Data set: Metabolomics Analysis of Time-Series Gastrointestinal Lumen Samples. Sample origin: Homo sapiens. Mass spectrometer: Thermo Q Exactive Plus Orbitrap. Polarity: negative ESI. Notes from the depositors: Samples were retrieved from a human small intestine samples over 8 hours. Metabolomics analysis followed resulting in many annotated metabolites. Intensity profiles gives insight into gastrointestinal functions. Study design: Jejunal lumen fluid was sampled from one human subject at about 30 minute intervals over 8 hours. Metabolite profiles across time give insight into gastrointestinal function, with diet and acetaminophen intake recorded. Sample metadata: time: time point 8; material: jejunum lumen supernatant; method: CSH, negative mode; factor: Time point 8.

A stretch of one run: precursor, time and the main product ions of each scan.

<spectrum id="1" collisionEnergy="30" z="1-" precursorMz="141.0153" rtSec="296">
<masses>98.9544 99.0046 115.0542</masses>
<heights>100.00 60.55 65.14</heights>
</spectrum>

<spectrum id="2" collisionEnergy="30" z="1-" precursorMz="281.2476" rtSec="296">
<masses>70.3101 281.2475</masses>
<heights>1.13 100.00</heights>
</spectrum>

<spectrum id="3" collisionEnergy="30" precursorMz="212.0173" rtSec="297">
<masses>92.0490 134.0265 136.0421 140.9998 146.0959 148.1116 156.0108</masses>
<heights>33.12 5.22 20.73 34.25 50.17 100.00 20.80</heights>
</spectrum>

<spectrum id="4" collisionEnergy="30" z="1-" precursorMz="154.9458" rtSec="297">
<masses>72.9913 113.0585 154.9458</masses>
<heights>1.95 0.98 100.00</heights>
</spectrum>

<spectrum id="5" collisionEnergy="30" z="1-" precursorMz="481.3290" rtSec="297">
<masses>100.9949 121.8241 155.4089 162.2802 203.1129 264.6407</masses>
<heights>69.57 66.61 78.00 75.92 74.20 100.00</heights>
</spectrum>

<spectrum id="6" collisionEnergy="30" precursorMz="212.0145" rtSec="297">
<masses>92.0490 134.0261 136.0421 140.9997 146.0959 148.1115 156.0109 212.0127</masses>
<heights>30.55 4.74 22.35 35.93 48.88 100.00 21.55 7.28</heights>
</spectrum>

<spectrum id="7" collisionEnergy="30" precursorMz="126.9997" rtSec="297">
<masses>75.2289 83.8324 120.9516</masses>
<heights>80.22 91.76 100.00</heights>
</spectrum>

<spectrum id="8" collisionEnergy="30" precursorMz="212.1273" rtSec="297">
<masses>92.0489 136.0421 140.9998 146.0959 148.1115 156.0108</masses>
<heights>26.98 25.25 37.01 51.01 100.00 26.53</heights>
</spectrum>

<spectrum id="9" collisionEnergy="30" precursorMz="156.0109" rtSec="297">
<masses>78.9718 79.9797 92.0489 156.0109</masses>
<heights>3.39 2.90 47.27 100.00</heights>
</spectrum>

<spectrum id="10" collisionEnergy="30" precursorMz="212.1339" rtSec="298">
<masses>92.0490 134.0265 136.0421 140.9999 146.0959 148.1116 156.0109 212.1328</masses>
<heights>31.84 4.57 23.13 31.87 50.55 100.00 20.54 6.70</heights>
</spectrum>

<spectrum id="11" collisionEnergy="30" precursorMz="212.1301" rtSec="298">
<masses>92.0489 134.0267 136.0421 140.9999 146.0959 148.1116 156.0108</masses>
<heights>30.45 4.95 23.79 33.99 47.71 100.00 24.33</heights>
</spectrum>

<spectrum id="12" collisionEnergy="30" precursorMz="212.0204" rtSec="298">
<masses>92.0489 134.0267 136.0419 140.9999 146.0959 148.1116 156.0107 212.0243</masses>
<heights>32.84 6.12 26.50 37.78 50.23 100.00 20.40 10.11</heights>
</spectrum>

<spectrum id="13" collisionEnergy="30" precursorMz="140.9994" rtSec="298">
<masses>70.0902 73.9888 74.9909 77.8803 85.9944 91.0925 96.8919 107.9678 115.0869 125.0591 129.0449 129.9948 131.0580</masses>
<heights>74.32 65.28 76.37 73.68 66.65 100.00 75.83 70.95 77.15 68.70 77.44 70.36 66.80</heights>
</spectrum>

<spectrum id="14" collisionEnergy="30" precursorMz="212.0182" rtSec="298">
<masses>92.0490 134.0264 136.0421 140.9998 146.0958 148.1115 156.0109</masses>
<heights>31.39 4.69 21.57 31.06 45.68 100.00 20.40</heights>
</spectrum>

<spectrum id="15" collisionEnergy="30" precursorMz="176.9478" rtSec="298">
<masses>94.9792 156.9414 158.9373 176.9482</masses>
<heights>7.45 100.00 10.37 15.47</heights>
</spectrum>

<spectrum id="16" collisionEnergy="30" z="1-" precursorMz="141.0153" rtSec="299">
<masses>99.1537 111.6948</masses>
<heights>100.00 90.48</heights>
</spectrum>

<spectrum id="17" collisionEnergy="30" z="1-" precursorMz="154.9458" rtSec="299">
<masses>72.9914 100.3655 154.9458</masses>
<heights>1.93 1.00 100.00</heights>
</spectrum>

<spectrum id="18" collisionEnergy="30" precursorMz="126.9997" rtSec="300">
<masses>73.1748 91.0930 102.7490</masses>
<heights>80.70 80.28 100.00</heights>
</spectrum>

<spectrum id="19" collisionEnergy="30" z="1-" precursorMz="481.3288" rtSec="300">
<masses>87.6950 90.4865 201.2840 391.2366 429.2559</masses>
<heights>63.82 64.55 100.00 68.95 64.26</heights>
</spectrum>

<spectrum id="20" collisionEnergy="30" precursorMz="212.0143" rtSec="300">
<masses>92.0490 134.0268 136.0422 140.9999 146.0959 148.1116 156.0110 196.7981</masses>
<heights>30.37 4.64 21.50 36.64 46.53 100.00 24.08 5.05</heights>
</spectrum>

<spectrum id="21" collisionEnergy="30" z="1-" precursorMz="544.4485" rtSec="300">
<masses>75.4240 77.3762 77.5109 209.3891</masses>
<heights>98.05 81.10 88.09 100.00</heights>
</spectrum>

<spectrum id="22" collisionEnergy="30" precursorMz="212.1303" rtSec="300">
<masses>92.0489 134.0263 136.0421 140.9998 146.0959 148.1116 156.0108</masses>
<heights>29.77 5.99 21.16 32.87 47.40 100.00 22.56</heights>
</spectrum>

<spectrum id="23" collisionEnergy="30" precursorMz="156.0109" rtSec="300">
<masses>78.9716 79.9793 92.0490 156.0109</masses>
<heights>3.92 3.14 46.63 100.00</heights>
</spectrum>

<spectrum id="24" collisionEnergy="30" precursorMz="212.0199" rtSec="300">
<masses>92.0490 134.0263 136.0420 140.9999 146.0959 148.1115 156.0108</masses>
<heights>32.27 5.22 26.01 30.98 49.97 100.00 21.41</heights>
</spectrum>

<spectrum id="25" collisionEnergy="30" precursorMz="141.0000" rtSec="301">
<masses>93.5066 138.0120</masses>
<heights>97.66 100.00</heights>
</spectrum>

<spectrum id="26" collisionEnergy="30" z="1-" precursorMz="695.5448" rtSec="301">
<masses>75.2135 81.3786 85.6365 121.0968 181.9924</masses>
<heights>78.32 82.76 91.16 73.63 100.00</heights>
</spectrum>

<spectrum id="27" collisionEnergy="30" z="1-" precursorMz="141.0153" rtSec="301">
<masses>72.1752 103.3715 109.8423 110.5029 136.7120</masses>
<heights>87.94 97.27 90.04 90.33 100.00</heights>
</spectrum>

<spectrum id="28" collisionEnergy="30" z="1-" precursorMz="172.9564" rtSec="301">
<masses>154.9457 172.9563</masses>
<heights>100.00 20.09</heights>
</spectrum>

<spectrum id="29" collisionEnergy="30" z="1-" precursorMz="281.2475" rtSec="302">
<masses>70.3100 281.2475</masses>
<heights>1.08 100.00</heights>
</spectrum>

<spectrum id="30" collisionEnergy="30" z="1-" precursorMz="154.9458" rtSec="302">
<masses>72.9915 154.9458</masses>
<heights>3.33 100.00</heights>
</spectrum>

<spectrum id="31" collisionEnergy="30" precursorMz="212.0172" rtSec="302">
<masses>92.0489 134.0263 136.0421 140.9998 146.0958 148.1116 156.0109</masses>
<heights>30.38 5.82 23.83 35.04 44.25 100.00 20.62</heights>
</spectrum>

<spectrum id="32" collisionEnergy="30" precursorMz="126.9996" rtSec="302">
<masses>72.7323 80.6513 83.4919 94.8525 100.6969 101.7720 109.1950</masses>
<heights>100.00 91.21 88.24 94.60 87.61 93.49 87.27</heights>
</spectrum>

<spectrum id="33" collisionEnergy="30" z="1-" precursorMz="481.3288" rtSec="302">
<masses>274.8065 391.2307 398.0201 420.8643</masses>
<heights>86.91 99.61 83.79 100.00</heights>
</spectrum>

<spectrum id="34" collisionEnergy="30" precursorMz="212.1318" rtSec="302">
<masses>92.0488 134.0265 136.0421 140.9998 146.0960 148.1116 156.0108 196.8000</masses>
<heights>34.89 6.08 23.65 34.66 49.86 100.00 24.36 7.43</heights>
</spectrum>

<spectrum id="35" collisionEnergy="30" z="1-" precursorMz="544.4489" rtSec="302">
<masses>85.2443 147.6622 182.1112 187.1711 304.2261</masses>
<heights>30.32 32.20 34.23 33.37 100.00</heights>
</spectrum>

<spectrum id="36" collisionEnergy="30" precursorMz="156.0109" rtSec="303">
<masses>78.9718 79.9795 92.0490 156.0109</masses>
<heights>1.68 1.78 44.19 100.00</heights>
</spectrum>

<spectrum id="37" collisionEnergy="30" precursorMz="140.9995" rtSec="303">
<masses>87.8177 99.7448</masses>
<heights>100.00 95.75</heights>
</spectrum>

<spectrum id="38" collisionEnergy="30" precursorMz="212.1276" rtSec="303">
<masses>92.0490 134.0267 136.0422 141.0000 146.0959 148.1116 156.0110</masses>
<heights>33.52 5.33 23.62 33.93 48.34 100.00 27.52</heights>
</spectrum>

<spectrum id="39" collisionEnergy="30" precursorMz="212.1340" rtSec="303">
<masses>92.0490 134.0266 136.0420 140.9998 146.0959 148.1116 156.0108 212.1378</masses>
<heights>32.91 6.64 25.07 35.88 56.52 100.00 25.01 5.68</heights>
</spectrum>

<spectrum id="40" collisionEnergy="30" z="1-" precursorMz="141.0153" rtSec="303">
<masses>98.9541 99.0575</masses>
<heights>100.00 85.89</heights>
</spectrum>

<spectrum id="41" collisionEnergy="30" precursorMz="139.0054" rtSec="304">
<masses>96.9585 107.3273 139.0057</masses>
<heights>100.00 3.88 28.78</heights>
</spectrum>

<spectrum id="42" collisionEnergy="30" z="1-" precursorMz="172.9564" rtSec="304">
<masses>154.9458 172.9564</masses>
<heights>100.00 20.48</heights>
</spectrum>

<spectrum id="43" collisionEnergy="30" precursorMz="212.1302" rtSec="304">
<masses>92.0490 134.0263 136.0420 140.9999 146.0959 148.1116 156.0109</masses>
<heights>31.17 5.52 23.20 34.21 51.83 100.00 24.14</heights>
</spectrum>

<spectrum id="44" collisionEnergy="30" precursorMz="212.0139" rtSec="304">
<masses>92.0489 134.0263 136.0421 140.9999 146.0959 148.1116 156.0111</masses>
<heights>29.92 5.56 22.49 30.03 42.96 100.00 21.48</heights>
</spectrum>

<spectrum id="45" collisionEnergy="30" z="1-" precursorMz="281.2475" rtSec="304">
<masses>70.3101 281.2475</masses>
<heights>1.09 100.00</heights>
</spectrum>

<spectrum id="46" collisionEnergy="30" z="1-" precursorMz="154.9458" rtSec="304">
<masses>107.9365 154.9458</masses>
<heights>0.80 100.00</heights>
</spectrum>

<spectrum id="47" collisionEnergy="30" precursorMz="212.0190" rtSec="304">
<masses>92.0489 134.0265 136.0421 140.9999 146.0959 148.1116 156.0106</masses>
<heights>31.60 6.68 21.47 35.11 48.49 100.00 21.97</heights>
</spectrum>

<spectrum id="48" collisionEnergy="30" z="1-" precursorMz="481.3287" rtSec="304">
<masses>82.4954 91.2157 133.7428 175.1400 200.6292 391.2379</masses>
<heights>52.00 56.64 51.81 58.20 100.00 85.50</heights>
</spectrum>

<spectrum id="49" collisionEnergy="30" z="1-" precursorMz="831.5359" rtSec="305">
<masses>152.9943 269.2477 497.2878 749.5319</masses>
<heights>6.33 100.00 2.88 53.76</heights>
</spectrum>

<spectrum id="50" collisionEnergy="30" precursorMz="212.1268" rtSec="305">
<masses>92.0489 136.0423 141.0000 146.0959 148.1116 156.0107</masses>
<heights>31.07 22.95 32.59 45.55 100.00 22.33</heights>
</spectrum>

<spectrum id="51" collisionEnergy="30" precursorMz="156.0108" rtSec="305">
<masses>78.9718 79.9795 92.0490 156.0110</masses>
<heights>1.65 1.37 44.24 100.00</heights>
</spectrum>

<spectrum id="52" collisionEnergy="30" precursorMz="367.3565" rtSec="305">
<masses>91.8368 367.3567</masses>
<heights>1.34 100.00</heights>
</spectrum>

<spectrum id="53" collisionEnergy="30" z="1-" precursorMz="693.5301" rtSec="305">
<masses>143.1702 147.9357 182.9303 203.1120 238.0014 281.2457 295.2282 365.9669</masses>
<heights>45.04 48.46 48.54 53.08 58.06 100.00 80.32 49.22</heights>
</spectrum>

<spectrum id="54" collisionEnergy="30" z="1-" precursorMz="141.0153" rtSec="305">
<masses>70.6644 72.5274 83.1834 93.4260 135.6770</masses>
<heights>100.00 72.36 69.53 92.29 80.86</heights>
</spectrum>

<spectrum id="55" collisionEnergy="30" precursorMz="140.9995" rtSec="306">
<masses>80.6030 83.2595 105.3843 127.9821</masses>
<heights>80.62 92.68 95.65 100.00</heights>
</spectrum>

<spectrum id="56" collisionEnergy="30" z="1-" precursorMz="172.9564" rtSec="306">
<masses>76.9684 154.9458 172.9565</masses>
<heights>2.07 100.00 18.66</heights>
</spectrum>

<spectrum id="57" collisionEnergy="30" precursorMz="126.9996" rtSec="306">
<masses>126.9034 127.4964</masses>
<heights>100.00 52.93</heights>
</spectrum>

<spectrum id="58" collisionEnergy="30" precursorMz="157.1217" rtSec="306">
<masses>93.0524 98.9376 113.0952 113.9248 157.1219</masses>
<heights>11.18 12.78 5.55 46.41 100.00</heights>
</spectrum>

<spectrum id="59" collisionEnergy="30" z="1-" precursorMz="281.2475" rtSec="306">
<masses>70.3101 281.2475</masses>
<heights>1.14 100.00</heights>
</spectrum>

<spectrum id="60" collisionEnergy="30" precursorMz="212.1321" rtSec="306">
<masses>92.0490 134.0269 136.0420 141.0000 146.0959 148.1116 156.0109</masses>
<heights>31.14 4.60 21.33 34.39 38.77 100.00 18.96</heights>
</spectrum>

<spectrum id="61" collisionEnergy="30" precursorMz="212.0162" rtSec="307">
<masses>92.0490 134.0266 136.0421 141.0000 146.0960 148.1116 156.0108</masses>
<heights>28.43 5.52 21.57 31.04 44.51 100.00 20.99</heights>
</spectrum>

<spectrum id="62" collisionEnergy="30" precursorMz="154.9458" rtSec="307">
<masses>125.1186 127.8541 129.8303 154.9458</masses>
<heights>3.00 2.34 2.70 100.00</heights>
</spectrum>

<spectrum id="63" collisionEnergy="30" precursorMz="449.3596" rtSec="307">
<masses>367.3568 367.4108 449.3593</masses>
<heights>100.00 2.00 28.71</heights>
</spectrum>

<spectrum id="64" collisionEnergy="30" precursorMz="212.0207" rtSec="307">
<masses>92.0490 136.0420 141.0000 146.0958 148.1116 156.0110 212.0245</masses>
<heights>29.71 24.21 34.27 51.80 100.00 20.30 10.42</heights>
</spectrum>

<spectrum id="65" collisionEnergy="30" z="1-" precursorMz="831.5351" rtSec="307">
<masses>152.9943 269.2476 749.5310</masses>
<heights>6.44 100.00 44.60</heights>
</spectrum>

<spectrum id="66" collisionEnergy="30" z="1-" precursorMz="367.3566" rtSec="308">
<masses>91.8366 367.3565</masses>
<heights>1.40 100.00</heights>
</spectrum>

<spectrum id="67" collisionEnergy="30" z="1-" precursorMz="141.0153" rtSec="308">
<masses>98.1352</masses>
<heights>100.00</heights>
</spectrum>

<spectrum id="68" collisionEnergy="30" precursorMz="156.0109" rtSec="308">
<masses>78.9721 79.9794 92.0489 156.0109</masses>
<heights>1.17 1.89 42.09 100.00</heights>
</spectrum>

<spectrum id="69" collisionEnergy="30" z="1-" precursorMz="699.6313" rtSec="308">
<masses>367.3567</masses>
<heights>100.00</heights>
</spectrum>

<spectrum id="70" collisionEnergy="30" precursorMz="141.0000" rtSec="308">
<masses>82.0323 88.1266</masses>
<heights>89.36 100.00</heights>
</spectrum>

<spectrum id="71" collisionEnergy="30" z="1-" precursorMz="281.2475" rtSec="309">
<masses>281.1751 281.2475 281.3397</masses>
<heights>0.81 100.00 0.84</heights>
</spectrum>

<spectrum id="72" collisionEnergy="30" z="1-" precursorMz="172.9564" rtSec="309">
<masses>154.9458 172.9564</masses>
<heights>100.00 20.28</heights>
</spectrum>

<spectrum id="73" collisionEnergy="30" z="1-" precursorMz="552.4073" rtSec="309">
<masses>367.3568</masses>
<heights>100.00</heights>
</spectrum>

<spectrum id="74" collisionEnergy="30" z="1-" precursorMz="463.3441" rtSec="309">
<masses>367.3565</masses>
<heights>100.00</heights>
</spectrum>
